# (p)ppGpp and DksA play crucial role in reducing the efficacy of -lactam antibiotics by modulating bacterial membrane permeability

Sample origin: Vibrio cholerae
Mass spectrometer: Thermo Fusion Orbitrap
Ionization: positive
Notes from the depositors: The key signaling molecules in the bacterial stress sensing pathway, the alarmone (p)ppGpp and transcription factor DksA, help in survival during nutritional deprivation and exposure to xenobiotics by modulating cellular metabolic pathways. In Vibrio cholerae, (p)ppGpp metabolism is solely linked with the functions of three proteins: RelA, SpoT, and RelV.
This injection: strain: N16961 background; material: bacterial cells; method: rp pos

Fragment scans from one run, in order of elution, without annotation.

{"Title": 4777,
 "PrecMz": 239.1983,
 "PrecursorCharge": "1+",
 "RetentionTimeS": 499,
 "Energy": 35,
 "ions": [[80.0410, 8], [108.0305, 7], [135.1178, 7], [140.9112, 7], [239.1989, 100]]}

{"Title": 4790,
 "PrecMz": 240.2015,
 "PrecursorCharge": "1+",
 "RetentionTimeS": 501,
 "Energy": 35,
 "ions": [[50.2007, 41], [55.8020, 38], [62.5884, 35], [68.4942, 37], [156.1046, 36], [161.5396, 38], [173.5461, 64], [183.3120, 34], [192.1330, 37], [240.2024, 100]]}

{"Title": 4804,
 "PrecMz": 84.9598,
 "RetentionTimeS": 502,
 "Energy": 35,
 "ions": [[53.7797, 84], [58.1180, 81], [69.4135, 84], [72.5437, 81], [81.6380, 100], [82.5785, 92], [83.2848, 97]]}

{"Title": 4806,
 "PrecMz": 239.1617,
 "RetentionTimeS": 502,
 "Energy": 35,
 "ions": [[50.0430, 15], [76.8805, 14], [128.9732, 17], [134.1520, 14], [176.0353, 17], [191.9042, 17], [239.1629, 100]]}

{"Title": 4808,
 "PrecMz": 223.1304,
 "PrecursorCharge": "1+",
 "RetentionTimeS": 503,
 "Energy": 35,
 "ions": [[88.9430, 26], [135.9171, 31], [149.0239, 100], [191.1051, 73], [209.0125, 78], [223.1318, 80]]}

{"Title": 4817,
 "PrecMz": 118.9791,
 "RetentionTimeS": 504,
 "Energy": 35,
 "ions": [[70.0381, 98], [72.0448, 100], [85.8932, 91], [100.0816, 96]]}

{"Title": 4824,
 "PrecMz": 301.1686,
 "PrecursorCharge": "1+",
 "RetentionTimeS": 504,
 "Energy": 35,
 "ions": [[84.9601, 82], [95.8880, 49], [103.8489, 51], [128.9540, 56], [174.9388, 56], [301.1697, 100]]}

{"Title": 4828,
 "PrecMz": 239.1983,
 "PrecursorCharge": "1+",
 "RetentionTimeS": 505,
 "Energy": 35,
 "ions": [[95.0493, 6], [95.0856, 8], [111.0810, 7], [239.1992, 100]]}

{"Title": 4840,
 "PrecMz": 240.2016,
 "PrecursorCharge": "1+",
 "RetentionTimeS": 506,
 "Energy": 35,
 "ions": [[69.0861, 40], [144.9935, 36], [166.0216, 40], [190.0289, 36], [225.0141, 37], [240.2025, 100]]}

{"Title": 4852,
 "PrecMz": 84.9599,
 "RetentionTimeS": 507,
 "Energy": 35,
 "ions": [[50.2770, 89], [50.7009, 80], [56.9562, 79], [63.9417, 84], [69.3258, 86], [79.7684, 100]]}

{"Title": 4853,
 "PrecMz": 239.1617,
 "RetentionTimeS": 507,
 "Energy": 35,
 "ions": [[57.0703, 26], [69.0704, 23], [80.8693, 19], [110.8443, 20], [215.9251, 23], [239.1629, 100]]}

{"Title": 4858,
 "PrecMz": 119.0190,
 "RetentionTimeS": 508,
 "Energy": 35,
 "ions": [[70.2356, 85], [93.2252, 100]]}

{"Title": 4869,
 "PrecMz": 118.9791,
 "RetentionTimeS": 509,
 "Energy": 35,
 "ions": [[58.9795, 66], [58.9814, 86], [69.0703, 68], [72.0811, 100]]}

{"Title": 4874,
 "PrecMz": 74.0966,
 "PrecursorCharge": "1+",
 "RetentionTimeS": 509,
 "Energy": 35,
 "ions": [[50.3538, 8], [53.6977, 8], [54.3244, 10], [55.0545, 8], [59.1496, 9], [62.3201, 8], [62.7498, 8], [64.2316, 9], [71.3036, 8], [74.0969, 100]]}

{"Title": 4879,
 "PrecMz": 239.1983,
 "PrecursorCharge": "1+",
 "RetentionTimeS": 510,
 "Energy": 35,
 "ions": [[67.0546, 7], [81.0704, 8], [105.0707, 8], [113.0600, 15], [127.0758, 21], [239.1992, 100]]}

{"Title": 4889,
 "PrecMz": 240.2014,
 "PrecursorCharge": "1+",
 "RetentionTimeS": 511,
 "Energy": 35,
 "ions": [[71.9017, 61], [97.0003, 61], [127.9321, 65], [240.2027, 100]]}

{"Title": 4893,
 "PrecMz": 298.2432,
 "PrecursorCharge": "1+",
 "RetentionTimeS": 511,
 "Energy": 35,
 "ions": [[134.0123, 7], [208.9893, 7], [249.9668, 6], [298.2447, 100]]}

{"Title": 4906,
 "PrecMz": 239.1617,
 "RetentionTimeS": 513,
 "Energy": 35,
 "ions": [[59.9603, 12], [66.0788, 12], [67.0546, 25], [81.0703, 14], [93.9514, 14], [95.0859, 23], [109.0651, 23], [113.0601, 32], [127.0759, 29], [239.1628, 100]]}

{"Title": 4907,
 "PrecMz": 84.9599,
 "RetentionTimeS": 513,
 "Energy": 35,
 "ions": [[51.3926, 100], [55.6586, 87], [57.6773, 76], [60.7286, 70], [73.4897, 74], [75.2755, 72], [75.4442, 78], [75.4953, 71], [80.7015, 89]]}

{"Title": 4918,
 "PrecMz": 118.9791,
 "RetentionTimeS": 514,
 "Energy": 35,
 "ions": [[59.5755, 89], [71.5307, 82], [72.0810, 93], [81.6314, 83], [97.4171, 91], [105.8266, 100], [110.5192, 93], [111.4230, 84], [112.5493, 94], [117.2760, 83]]}

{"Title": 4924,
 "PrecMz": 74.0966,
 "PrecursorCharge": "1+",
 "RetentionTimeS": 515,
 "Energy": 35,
 "ions": [[72.6429, 9], [74.0603, 25], [74.0969, 100]]}

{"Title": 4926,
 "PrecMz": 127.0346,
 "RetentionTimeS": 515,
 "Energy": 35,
 "ions": [[53.0375, 29], [67.0545, 84], [69.0702, 48], [71.0495, 60], [81.0702, 89], [85.0651, 42], [99.0037, 53], [109.1016, 100], [113.0193, 88]]}

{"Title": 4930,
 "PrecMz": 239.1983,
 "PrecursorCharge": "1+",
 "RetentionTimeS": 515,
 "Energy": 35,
 "ions": [[60.0784, 7], [80.9480, 7], [85.0652, 6], [100.0576, 8], [101.8944, 7], [105.0697, 7], [109.0653, 11], [124.0712, 6], [127.0757, 7], [239.1990, 100]]}

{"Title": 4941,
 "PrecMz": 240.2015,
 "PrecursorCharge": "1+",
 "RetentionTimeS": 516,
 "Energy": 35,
 "ions": [[53.0703, 43], [108.1236, 42], [240.2027, 100]]}

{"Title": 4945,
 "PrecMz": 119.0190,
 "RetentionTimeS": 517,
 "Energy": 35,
 "ions": [[70.9859, 100], [73.4773, 95], [99.2618, 92], [103.6622, 89]]}

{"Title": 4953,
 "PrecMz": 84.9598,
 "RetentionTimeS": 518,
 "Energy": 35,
 "ions": [[53.3111, 90], [53.3616, 85], [55.8974, 81], [73.4501, 86], [75.0936, 100], [78.7252, 75]]}

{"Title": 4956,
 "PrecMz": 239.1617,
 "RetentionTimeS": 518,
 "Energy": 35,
 "ions": [[54.9903, 14], [57.0701, 16], [72.9002, 14], [81.0701, 32], [112.8873, 15], [131.1687, 15], [214.7797, 16], [239.1627, 100]]}

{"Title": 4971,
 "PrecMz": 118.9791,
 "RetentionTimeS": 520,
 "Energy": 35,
 "ions": [[59.0496, 55], [60.0271, 61], [72.0811, 100], [97.9616, 59]]}

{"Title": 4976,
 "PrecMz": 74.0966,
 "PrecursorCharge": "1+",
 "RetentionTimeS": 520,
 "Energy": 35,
 "ions": [[50.2435, 8], [50.9334, 7], [55.4860, 8], [67.1157, 8], [74.0969, 100]]}

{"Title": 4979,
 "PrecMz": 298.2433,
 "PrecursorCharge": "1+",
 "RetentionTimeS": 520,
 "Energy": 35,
 "ions": [[94.1296, 6], [144.1439, 7], [149.9823, 6], [150.0024, 9], [150.0111, 7], [169.1305, 7], [213.1104, 19], [249.7715, 6], [289.0074, 7], [298.2446, 100]]}

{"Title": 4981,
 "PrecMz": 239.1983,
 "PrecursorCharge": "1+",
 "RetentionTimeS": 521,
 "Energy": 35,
 "ions": [[67.0546, 13], [77.9365, 11], [109.1015, 13], [133.1013, 10], [172.8831, 11], [203.0715, 10], [239.1993, 100]]}

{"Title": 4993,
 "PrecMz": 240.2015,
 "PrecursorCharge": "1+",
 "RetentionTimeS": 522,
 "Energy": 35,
 "ions": [[68.1127, 72], [78.6515, 72], [97.7558, 75], [107.5628, 72], [113.3982, 75], [135.9271, 82], [146.4313, 77], [148.6435, 77], [208.1672, 81], [240.2021, 100]]}

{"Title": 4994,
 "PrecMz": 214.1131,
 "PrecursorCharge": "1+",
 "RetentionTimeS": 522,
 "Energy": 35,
 "ions": [[95.0494, 4], [116.0426, 2], [141.0009, 2], [150.1030, 2], [214.1140, 100]]}

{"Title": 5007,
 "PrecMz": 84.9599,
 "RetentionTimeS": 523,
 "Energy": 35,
 "ions": [[50.9108, 100], [62.6367, 97], [63.2971, 96], [64.2541, 92], [67.8443, 88], [75.8274, 89]]}

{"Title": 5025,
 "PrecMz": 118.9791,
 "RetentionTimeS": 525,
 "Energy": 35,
 "ions": [[51.0198, 63], [72.0811, 91], [77.0005, 72], [84.0171, 89], [87.0809, 100], [96.0611, 58], [116.1103, 64]]}

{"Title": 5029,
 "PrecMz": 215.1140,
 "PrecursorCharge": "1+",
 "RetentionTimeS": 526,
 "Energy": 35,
 "ions": [[58.9807, 40], [67.0545, 75], [74.9115, 41], [81.0702, 100], [95.0860, 77], [123.0234, 44], [168.0736, 48], [215.1156, 89]]}

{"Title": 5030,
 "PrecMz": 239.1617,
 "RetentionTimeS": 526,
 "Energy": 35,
 "ions": [[81.0702, 25], [107.0860, 22], [109.0655, 22], [123.0447, 35], [123.0811, 22], [137.0603, 29], [147.1175, 20], [149.9769, 17], [239.1629, 100]]}

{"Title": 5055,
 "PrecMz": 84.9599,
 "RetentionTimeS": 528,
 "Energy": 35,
 "ions": [[55.4832, 92], [61.4185, 86], [61.4671, 100], [63.2314, 87], [65.2868, 95], [72.9727, 97]]}

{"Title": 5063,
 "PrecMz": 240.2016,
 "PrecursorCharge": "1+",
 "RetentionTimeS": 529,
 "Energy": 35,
 "ions": [[84.8877, 36], [90.0602, 39], [121.1046, 33], [240.2025, 100]]}

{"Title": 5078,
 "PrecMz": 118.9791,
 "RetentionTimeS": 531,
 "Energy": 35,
 "ions": [[59.0420, 64], [72.0811, 77], [78.8946, 64], [87.0807, 100], [94.0600, 78]]}

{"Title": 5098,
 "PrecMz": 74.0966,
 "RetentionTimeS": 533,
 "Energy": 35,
 "ions": [[56.3791, 7], [62.1888, 8], [65.4795, 8], [74.0969, 100]]}

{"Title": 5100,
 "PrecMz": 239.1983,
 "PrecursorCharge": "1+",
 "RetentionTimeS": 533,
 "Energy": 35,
 "ions": [[105.0699, 7], [107.0858, 9], [123.0445, 13], [123.0809, 9], [193.1219, 7], [239.1992, 100]]}

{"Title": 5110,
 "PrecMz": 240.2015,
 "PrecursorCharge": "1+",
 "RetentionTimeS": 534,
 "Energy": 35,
 "ions": [[52.9961, 56], [62.9581, 63], [67.0814, 62], [240.2021, 100]]}

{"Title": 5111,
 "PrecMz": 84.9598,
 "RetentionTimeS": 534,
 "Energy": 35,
 "ions": [[51.5278, 94], [54.0054, 97], [69.3729, 92], [73.6188, 100]]}

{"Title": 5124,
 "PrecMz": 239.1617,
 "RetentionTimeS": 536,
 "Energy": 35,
 "ions": [[50.9604, 15], [80.9483, 18], [95.0861, 16], [107.9931, 14], [123.0444, 22], [188.8991, 16], [191.2130, 13], [239.1629, 100]]}

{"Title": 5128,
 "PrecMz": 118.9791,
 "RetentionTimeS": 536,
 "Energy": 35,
 "ions": [[54.4024, 51], [54.4196, 42], [57.4322, 43], [67.1406, 52], [72.0811, 100], [110.3781, 47], [114.4830, 45]]}

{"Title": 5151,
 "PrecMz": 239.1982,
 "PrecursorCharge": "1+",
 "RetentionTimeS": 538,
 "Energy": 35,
 "ions": [[67.0545, 7], [81.0704, 6], [95.0858, 10], [123.0444, 6], [147.1177, 8], [214.2446, 6], [239.1990, 100]]}

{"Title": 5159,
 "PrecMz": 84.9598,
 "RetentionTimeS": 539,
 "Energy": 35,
 "ions": [[51.1947, 77], [52.2188, 85], [52.2681, 76], [58.7602, 100], [58.9799, 93], [61.0229, 92], [69.9342, 86], [70.2921, 83], [75.8699, 78]]}

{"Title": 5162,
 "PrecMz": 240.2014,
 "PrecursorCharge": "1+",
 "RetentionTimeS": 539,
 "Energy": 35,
 "ions": [[102.0240, 43], [121.1210, 45], [136.1050, 49], [204.9422, 49], [240.2022, 100]]}

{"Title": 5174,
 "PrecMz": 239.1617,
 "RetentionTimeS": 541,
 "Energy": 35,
 "ions": [[57.0702, 14], [67.0546, 17], [81.0702, 31], [92.8704, 13], [95.0858, 18], [105.0339, 38], [107.0859, 24], [109.1017, 16], [123.0444, 16], [239.1631, 100]]}

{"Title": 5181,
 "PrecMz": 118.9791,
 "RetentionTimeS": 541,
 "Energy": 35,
 "ions": [[58.9726, 82], [59.0494, 90], [59.2940, 100], [59.4183, 84], [64.0395, 91], [64.6601, 89], [87.8449, 89]]}

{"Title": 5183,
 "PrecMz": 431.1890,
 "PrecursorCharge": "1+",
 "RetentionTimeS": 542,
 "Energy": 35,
 "ions": [[56.9102, 10], [61.0180, 9], [80.9482, 10], [116.8363, 11], [149.9788, 9], [149.9973, 13], [237.7862, 9], [385.1843, 14], [397.1290, 9], [431.1918, 100]]}

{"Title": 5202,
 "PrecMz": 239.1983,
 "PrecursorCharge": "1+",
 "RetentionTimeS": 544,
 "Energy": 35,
 "ions": [[67.0546, 5], [95.0858, 7], [105.0339, 11], [109.1016, 8], [110.9156, 6], [119.0859, 7], [123.0445, 9], [173.0136, 7], [187.9221, 6], [239.1990, 100]]}

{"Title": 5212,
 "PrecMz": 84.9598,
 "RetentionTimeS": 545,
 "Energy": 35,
 "ions": [[67.0993, 100]]}

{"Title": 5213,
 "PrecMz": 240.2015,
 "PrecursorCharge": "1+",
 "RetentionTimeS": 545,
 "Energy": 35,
 "ions": [[57.0421, 20], [57.9005, 22], [131.0859, 100], [151.9783, 22], [161.9572, 19], [186.1335, 18], [240.2011, 29]]}

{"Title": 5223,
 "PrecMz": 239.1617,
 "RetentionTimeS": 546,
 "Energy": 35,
 "ions": [[57.0701, 17], [85.0067, 11], [95.0493, 15], [95.0859, 14], [105.9986, 13], [107.0860, 21], [109.9411, 12], [123.0810, 26], [137.0602, 13], [239.1628, 100]]}

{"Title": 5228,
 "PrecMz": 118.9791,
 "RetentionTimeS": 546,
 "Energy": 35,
 "ions": [[52.9518, 68], [58.0048, 69], [72.0448, 100], [72.0811, 90]]}

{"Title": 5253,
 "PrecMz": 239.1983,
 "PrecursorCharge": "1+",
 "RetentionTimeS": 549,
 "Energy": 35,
 "ions": [[69.0702, 9], [81.0704, 7], [95.0861, 10], [105.0699, 10], [123.0807, 11], [137.0597, 10], [151.8423, 7], [168.0900, 7], [221.1548, 9], [239.1991, 100]]}

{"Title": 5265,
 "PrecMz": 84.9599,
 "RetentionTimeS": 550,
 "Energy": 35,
 "ions": [[56.9651, 100], [56.9869, 93], [58.1287, 78], [64.1908, 95], [70.4251, 74], [73.8218, 77], [73.9034, 98]]}

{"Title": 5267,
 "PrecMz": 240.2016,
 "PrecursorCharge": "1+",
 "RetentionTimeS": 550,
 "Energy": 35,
 "ions": [[81.9745, 48], [83.9957, 46], [115.9285, 50], [187.0738, 62], [236.9099, 58], [240.2024, 100]]}

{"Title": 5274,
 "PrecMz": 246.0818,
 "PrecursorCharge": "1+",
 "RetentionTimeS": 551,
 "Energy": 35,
 "ions": [[55.0456, 54], [68.0626, 57], [110.1481, 51], [111.9098, 61], [181.0301, 62], [227.1839, 100], [246.0831, 79]]}

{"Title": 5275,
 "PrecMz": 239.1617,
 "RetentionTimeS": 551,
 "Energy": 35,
 "ions": [[66.0409, 10], [67.0545, 17], [69.0965, 10], [79.1030, 12], [81.0703, 18], [95.0861, 17], [161.1127, 10], [165.0697, 10], [198.0492, 13], [239.1626, 100]]}

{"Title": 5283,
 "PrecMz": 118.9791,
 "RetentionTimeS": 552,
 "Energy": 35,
 "ions": [[58.0206, 79], [59.0494, 85], [72.0811, 100], [73.9472, 67], [74.0983, 70], [90.9981, 67]]}

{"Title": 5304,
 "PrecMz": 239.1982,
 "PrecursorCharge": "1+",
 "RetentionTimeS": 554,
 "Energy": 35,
 "ions": [[69.0702, 14], [98.8563, 7], [137.0606, 7], [177.9616, 7], [193.1591, 8], [198.7771, 8], [207.9927, 7], [239.1987, 100]]}

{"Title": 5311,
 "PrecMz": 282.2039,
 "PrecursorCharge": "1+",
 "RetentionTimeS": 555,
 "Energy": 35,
 "ions": [[134.0968, 2], [250.1787, 100], [282.2054, 30]]}

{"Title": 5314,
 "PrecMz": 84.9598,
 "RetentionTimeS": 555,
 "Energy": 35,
 "ions": [[54.4197, 100], [56.8604, 92], [74.7710, 91]]}

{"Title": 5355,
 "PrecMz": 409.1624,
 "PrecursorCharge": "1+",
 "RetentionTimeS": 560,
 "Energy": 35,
 "ions": [[409.1638, 100]]}

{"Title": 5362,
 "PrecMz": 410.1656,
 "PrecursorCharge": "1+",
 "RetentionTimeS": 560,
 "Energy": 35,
 "ions": [[58.0654, 3], [99.8526, 1], [301.0120, 2], [324.1162, 1], [410.1673, 100]]}

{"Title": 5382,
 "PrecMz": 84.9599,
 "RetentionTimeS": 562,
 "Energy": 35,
 "ions": [[53.0867, 75], [65.7322, 76], [67.1489, 74], [68.4725, 70], [69.0742, 71], [74.1089, 71], [74.7632, 100], [82.9711, 74]]}

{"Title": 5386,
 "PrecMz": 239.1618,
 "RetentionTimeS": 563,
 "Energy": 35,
 "ions": [[50.0677, 17], [67.0546, 30], [85.0255, 19], [95.0859, 22], [107.0859, 21], [109.1015, 24], [111.8700, 17], [193.1593, 58], [239.1627, 100]]}

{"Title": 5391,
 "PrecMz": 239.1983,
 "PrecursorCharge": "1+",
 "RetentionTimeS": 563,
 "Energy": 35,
 "ions": [[55.9137, 8], [57.0703, 9], [95.0858, 8], [101.0412, 8], [107.8524, 7], [132.9800, 8], [137.0969, 9], [193.1596, 11], [239.1991, 100]]}

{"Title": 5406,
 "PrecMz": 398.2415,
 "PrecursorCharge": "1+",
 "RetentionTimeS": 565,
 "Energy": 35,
 "ions": [[398.2435, 100]]}

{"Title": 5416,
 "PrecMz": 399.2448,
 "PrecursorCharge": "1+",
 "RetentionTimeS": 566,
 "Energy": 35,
 "ions": [[398.2432, 25], [399.2465, 100]]}

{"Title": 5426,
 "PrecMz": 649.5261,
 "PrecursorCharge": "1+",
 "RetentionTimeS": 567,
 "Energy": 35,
 "ions": [[88.0762, 2], [106.0867, 2], [256.2646, 2], [274.2752, 100]]}

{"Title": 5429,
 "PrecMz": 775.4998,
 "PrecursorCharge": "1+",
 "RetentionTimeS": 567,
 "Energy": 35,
 "ions": [[398.2432, 65], [399.2465, 100], [400.2492, 47]]}

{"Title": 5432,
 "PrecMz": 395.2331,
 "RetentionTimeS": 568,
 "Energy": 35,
 "ions": [[57.0703, 10], [275.1767, 5], [276.1799, 4], [294.1903, 4], [302.1876, 9], [303.1910, 8], [304.1938, 5], [377.2644, 76], [378.2672, 100], [395.2346, 73]]}

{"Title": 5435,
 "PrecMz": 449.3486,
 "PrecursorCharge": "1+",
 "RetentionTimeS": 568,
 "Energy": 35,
 "ions": [[74.0969, 100], [302.1878, 1], [376.2609, 8], [449.3498, 6]]}

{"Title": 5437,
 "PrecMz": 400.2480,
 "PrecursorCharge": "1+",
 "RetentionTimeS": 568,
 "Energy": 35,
 "ions": [[399.2465, 52], [400.2493, 100], [400.7195, 1]]}

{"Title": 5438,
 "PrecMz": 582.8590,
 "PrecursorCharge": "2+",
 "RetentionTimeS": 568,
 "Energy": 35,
 "ions": [[302.1877, 3], [304.1194, 2], [395.2346, 100], [395.7362, 36], [398.2419, 1], [402.1826, 3], [404.2405, 5], [404.7410, 2], [414.2078, 4], [582.8630, 4]]}

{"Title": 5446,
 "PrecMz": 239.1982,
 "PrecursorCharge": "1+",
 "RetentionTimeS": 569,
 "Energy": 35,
 "ions": [[57.0702, 17], [69.0703, 10], [80.9482, 10], [94.0154, 11], [119.0865, 10], [123.0446, 10], [154.0485, 12], [239.1994, 100]]}

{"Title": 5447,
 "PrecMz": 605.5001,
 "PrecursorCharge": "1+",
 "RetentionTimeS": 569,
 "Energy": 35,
 "ions": [[62.0603, 2], [212.2381, 2], [230.2487, 100]]}

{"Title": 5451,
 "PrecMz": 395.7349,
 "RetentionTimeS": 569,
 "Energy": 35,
 "ions": [[57.0703, 6], [58.0736, 3], [295.1943, 3], [302.1868, 3], [303.1907, 2], [304.1939, 5], [377.2645, 4], [378.2672, 100], [379.2697, 12], [395.7363, 13]]}

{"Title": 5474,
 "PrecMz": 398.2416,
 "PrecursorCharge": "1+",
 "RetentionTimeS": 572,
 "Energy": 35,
 "ions": [[398.2431, 100]]}

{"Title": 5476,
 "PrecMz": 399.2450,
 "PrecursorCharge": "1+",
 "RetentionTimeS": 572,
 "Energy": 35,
 "ions": [[88.0760, 1], [399.2464, 100]]}

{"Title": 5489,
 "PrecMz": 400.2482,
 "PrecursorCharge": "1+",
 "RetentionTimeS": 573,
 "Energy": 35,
 "ions": [[55.9140, 8], [71.9001, 8], [79.9964, 8], [149.9933, 9], [211.8287, 8], [400.2492, 100]]}

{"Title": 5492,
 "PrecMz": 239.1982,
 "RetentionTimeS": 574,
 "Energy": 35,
 "ions": [[57.0701, 16], [81.0702, 9], [88.1199, 6], [107.0859, 9], [133.1015, 12], [137.0600, 8], [141.8310, 7], [165.0553, 10], [165.1280, 19], [239.1989, 100]]}

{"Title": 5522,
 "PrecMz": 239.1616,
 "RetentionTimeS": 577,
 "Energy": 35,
 "ions": [[67.0546, 14], [69.0702, 12], [81.0701, 18], [83.0860, 17], [84.9599, 11], [95.0862, 15], [109.1020, 11], [202.2173, 13], [217.8823, 11], [239.1626, 100]]}

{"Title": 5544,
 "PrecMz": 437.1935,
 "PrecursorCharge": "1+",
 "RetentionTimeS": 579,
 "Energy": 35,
 "ions": [[303.1217, 1], [437.1956, 100]]}

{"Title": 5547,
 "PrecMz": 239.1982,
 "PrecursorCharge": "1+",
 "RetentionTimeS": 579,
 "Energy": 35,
 "ions": [[76.9398, 8], [81.0701, 14], [102.0051, 8], [107.8603, 9], [109.0650, 9], [123.1173, 10], [179.1072, 16], [239.1992, 100]]}

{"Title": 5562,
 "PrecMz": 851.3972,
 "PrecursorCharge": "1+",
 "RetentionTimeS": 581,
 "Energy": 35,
 "ions": [[437.1954, 100]]}

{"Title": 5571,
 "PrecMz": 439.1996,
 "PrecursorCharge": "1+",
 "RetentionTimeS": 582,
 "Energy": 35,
 "ions": [[53.9217, 1], [166.8770, 1], [304.1247, 1], [305.1254, 1], [309.1644, 1], [331.8422, 1], [406.2809, 1], [439.2013, 100]]}

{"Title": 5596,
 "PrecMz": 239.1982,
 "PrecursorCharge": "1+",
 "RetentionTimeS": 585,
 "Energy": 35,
 "ions": [[81.0702, 17], [93.0703, 21], [95.0859, 10], [119.0860, 23], [135.1172, 13], [161.9309, 10], [175.1488, 13], [183.9868, 10], [203.0309, 9], [239.1988, 100]]}

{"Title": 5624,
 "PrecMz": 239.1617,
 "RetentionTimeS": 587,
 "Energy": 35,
 "ions": [[57.0702, 11], [69.0703, 13], [81.0702, 13], [83.0858, 14], [93.0704, 23], [104.0873, 9], [133.1016, 11], [160.2109, 10], [193.1592, 15], [239.1627, 100]]}

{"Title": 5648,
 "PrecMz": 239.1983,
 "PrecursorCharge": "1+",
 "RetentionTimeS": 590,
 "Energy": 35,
 "ions": [[52.9457, 8], [63.9979, 7], [67.0544, 10], [93.0703, 9], [193.1599, 9], [239.1991, 100]]}

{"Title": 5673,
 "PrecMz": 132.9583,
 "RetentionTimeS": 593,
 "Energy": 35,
 "ions": [[56.9425, 6], [68.9826, 70], [73.0651, 24], [75.0533, 5], [86.9932, 100], [101.0088, 13], [105.0038, 90], [119.0195, 54]]}

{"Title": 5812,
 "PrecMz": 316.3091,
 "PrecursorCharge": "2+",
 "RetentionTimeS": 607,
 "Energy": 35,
 "ions": [[58.0655, 78], [140.1440, 33], [316.3098, 25], [377.3404, 4], [394.3667, 5], [433.4027, 4], [436.4141, 6], [450.4300, 10], [492.4769, 100], [493.4802, 31]]}

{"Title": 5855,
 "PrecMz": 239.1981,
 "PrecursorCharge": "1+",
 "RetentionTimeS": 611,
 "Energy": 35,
 "ions": [[57.0702, 8], [77.0082, 8], [77.0715, 8], [95.0856, 10], [109.1017, 9], [135.0740, 7], [142.1126, 8], [157.8188, 7], [234.7767, 7], [239.1992, 100]]}

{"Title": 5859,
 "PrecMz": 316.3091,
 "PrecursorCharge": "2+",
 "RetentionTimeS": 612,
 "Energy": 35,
 "ions": [[58.0655, 70], [88.0760, 4], [140.1440, 24], [316.3104, 27], [377.3405, 4], [433.4047, 4], [436.4138, 9], [450.4303, 8], [492.4769, 100], [493.4798, 29]]}

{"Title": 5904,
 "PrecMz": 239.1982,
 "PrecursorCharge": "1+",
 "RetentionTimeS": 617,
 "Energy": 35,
 "ions": [[57.0703, 11], [79.9867, 9], [81.0704, 10], [93.0702, 10], [99.0106, 8], [107.0862, 12], [109.1014, 8], [117.9654, 9], [158.0923, 9], [239.1990, 100]]}

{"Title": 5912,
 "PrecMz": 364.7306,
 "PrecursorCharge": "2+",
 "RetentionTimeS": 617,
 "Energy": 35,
 "ions": [[136.9318, 61], [154.9424, 46], [172.9532, 17], [192.9584, 17], [210.9687, 41], [431.1888, 34], [447.1837, 18], [449.1996, 100], [450.2026, 18], [685.4138, 36]]}

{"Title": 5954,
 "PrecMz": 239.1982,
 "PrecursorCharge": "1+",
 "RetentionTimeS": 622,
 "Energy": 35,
 "ions": [[57.0702, 14], [95.0857, 11], [109.1015, 9], [226.7698, 11], [239.1992, 100]]}

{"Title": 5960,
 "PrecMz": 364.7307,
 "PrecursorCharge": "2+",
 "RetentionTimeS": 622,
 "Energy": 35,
 "ions": [[136.9317, 47], [154.9425, 44], [172.9527, 18], [192.9580, 23], [210.9687, 37], [431.1887, 33], [447.1853, 18], [449.1997, 100], [450.2036, 18], [685.4153, 40]]}

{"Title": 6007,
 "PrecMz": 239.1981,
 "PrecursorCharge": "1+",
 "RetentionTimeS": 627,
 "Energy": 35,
 "ions": [[56.0459, 13], [57.0703, 12], [239.1990, 100]]}

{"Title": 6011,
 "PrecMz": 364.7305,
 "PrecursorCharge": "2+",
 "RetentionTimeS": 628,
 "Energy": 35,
 "ions": [[136.9317, 49], [154.9423, 43], [172.9529, 19], [192.9580, 18], [210.9687, 32], [431.1887, 27], [449.1993, 100], [450.2025, 18], [685.4143, 35], [686.4174, 14]]}

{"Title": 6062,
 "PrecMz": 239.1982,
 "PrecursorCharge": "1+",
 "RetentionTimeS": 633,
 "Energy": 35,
 "ions": [[52.0680, 11], [77.0559, 10], [95.0856, 10], [99.1238, 10], [99.9526, 9], [109.1016, 12], [112.1242, 11], [134.8706, 10], [157.8581, 10], [239.1990, 100]]}

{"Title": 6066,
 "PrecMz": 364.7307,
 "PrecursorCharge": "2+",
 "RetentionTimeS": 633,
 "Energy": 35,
 "ions": [[136.9317, 53], [154.9424, 56], [172.9532, 19], [192.9582, 21], [210.9687, 46], [228.9796, 18], [431.1890, 34], [449.1993, 100], [450.2034, 18], [685.4142, 48]]}

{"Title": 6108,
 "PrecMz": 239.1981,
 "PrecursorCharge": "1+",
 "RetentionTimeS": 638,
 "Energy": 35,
 "ions": [[71.0214, 9], [77.8800, 8], [84.0065, 10], [84.0990, 10], [84.9012, 8], [95.0858, 9], [113.0602, 27], [139.1442, 9], [239.1991, 100]]}

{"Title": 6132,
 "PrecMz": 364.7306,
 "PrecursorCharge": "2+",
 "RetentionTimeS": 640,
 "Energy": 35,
 "ions": [[136.9318, 51], [154.9424, 43], [172.9529, 20], [192.9578, 24], [210.9689, 40], [431.1889, 34], [447.1848, 15], [449.1993, 100], [685.4141, 28], [686.4182, 16]]}

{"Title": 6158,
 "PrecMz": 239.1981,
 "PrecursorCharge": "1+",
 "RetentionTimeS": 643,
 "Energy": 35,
 "ions": [[69.0704, 10], [109.1135, 11], [113.0601, 25], [239.1992, 100]]}

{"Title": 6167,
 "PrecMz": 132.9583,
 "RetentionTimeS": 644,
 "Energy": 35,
 "ions": [[68.9826, 64], [73.0651, 20], [86.9932, 96], [91.0243, 9], [101.0087, 16], [105.0038, 100], [119.0195, 54], [123.0145, 7]]}

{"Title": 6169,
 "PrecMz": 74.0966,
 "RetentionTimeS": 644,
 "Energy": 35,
 "ions": [[72.4747, 4], [74.0969, 100]]}

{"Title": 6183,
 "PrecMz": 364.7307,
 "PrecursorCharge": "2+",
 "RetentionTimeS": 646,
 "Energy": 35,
 "ions": [[136.9318, 65], [142.0270, 23], [154.9422, 52], [172.9528, 24], [192.9584, 30], [210.9688, 49], [431.1876, 32], [449.1993, 100], [475.2150, 40], [685.4132, 47]]}

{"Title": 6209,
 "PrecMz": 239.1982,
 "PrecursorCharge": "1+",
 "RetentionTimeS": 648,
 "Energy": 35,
 "ions": [[76.0727, 12], [104.0520, 15], [114.9633, 12], [119.8337, 14], [239.1992, 100]]}

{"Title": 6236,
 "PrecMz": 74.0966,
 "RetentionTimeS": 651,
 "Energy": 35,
 "ions": [[52.2526, 3], [55.0545, 4], [55.7687, 3], [58.9391, 3], [66.5059, 3], [71.2698, 3], [74.0969, 100]]}

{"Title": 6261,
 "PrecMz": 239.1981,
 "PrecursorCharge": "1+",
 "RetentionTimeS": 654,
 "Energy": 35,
 "ions": [[81.0701, 12], [95.0859, 14], [203.2222, 8], [239.1992, 100]]}

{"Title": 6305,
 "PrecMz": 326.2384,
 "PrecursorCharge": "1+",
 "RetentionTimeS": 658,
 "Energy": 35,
 "ions": [[59.0492, 13], [67.0550, 13], [95.9496, 12], [98.9845, 15], [105.0210, 11], [149.9684, 16], [149.9961, 15], [164.1358, 12], [190.9479, 14], [326.2397, 100]]}

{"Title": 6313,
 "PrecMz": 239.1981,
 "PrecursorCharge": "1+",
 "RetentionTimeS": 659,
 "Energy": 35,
 "ions": [[57.0702, 11], [67.0544, 15], [89.0599, 11], [169.9252, 11], [207.2280, 10], [239.1992, 100]]}

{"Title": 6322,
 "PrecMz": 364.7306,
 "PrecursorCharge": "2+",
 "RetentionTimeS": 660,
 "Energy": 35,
 "ions": [[136.9317, 56], [154.9423, 48], [172.9529, 21], [192.9580, 20], [210.9688, 45], [431.1890, 28], [447.1841, 22], [449.1996, 100], [685.4149, 40], [686.4181, 20]]}
